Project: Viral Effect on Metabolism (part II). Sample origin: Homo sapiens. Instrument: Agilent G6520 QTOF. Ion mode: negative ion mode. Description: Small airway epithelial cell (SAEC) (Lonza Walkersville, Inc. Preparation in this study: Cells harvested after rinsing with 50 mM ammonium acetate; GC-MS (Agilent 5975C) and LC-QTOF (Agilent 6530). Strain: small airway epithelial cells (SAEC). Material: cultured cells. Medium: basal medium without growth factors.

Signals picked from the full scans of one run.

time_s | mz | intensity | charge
1610 | 989.648 | 9.7e2 | -
1611 | 473.282 | 3.6e3 | 1
1611 | 1088.516 | 2.3e3 | -
1611 | 592.332 | 2.0e3 | -
1611 | 499.280 | 1.9e3 | -
1611 | 460.305 | 1.5e3 | -
1611 | 301.234 | 1.4e3 | -
1611 | 600.378 | 1.3e3 | -
1611 | 564.345 | 1.1e3 | -
1611 | 617.362 | 1.0e3 | 1
1612 | 1119.900 | 2.8e3 | -
1612 | 1120.360 | 2.2e3 | -
1612 | 1120.471 | 1.8e3 | -
1612 | 286.047 | 1.5e3 | -
1612 | 404.233 | 1.5e3 | -
1612 | 495.283 | 1.2e3 | -
1613 | 461.297 | 3.6e3 | -
1613 | 444.972 | 3.5e3 | -
1613 | 174.059 | 3.4e3 | -
1613 | 1120.024 | 2.7e3 | -
1613 | 583.342 | 2.5e3 | -
1613 | 432.265 | 2.3e3 | -
1613 | 477.325 | 2.0e3 | -
1613 | 1088.708 | 1.9e3 | -
1613 | 236.176 | 1.8e3 | -
1613 | 566.313 | 1.4e3 | -
1613 | 232.178 | 1.3e3 | -
1613 | 1120.573 | 1.3e3 | -
1613 | 350.110 | 1.0e3 | -
1613 | 1008.109 | 1.0e3 | -
1613 | 291.214 | 1.0e3 | -
1613 | 759.392 | 1.0e3 | -
1614 | 430.973 | 2.7e3 | -
1614 | 1120.244 | 2.6e3 | -
1614 | 419.277 | 1.9e3 | -
1614 | 500.656 | 1.5e3 | -
1614 | 262.078 | 1.4e3 | -
1614 | 307.012 | 1.1e3 | -
1615 | 544.966 | 2.5e3 | -
1615 | 494.968 | 2.2e3 | -
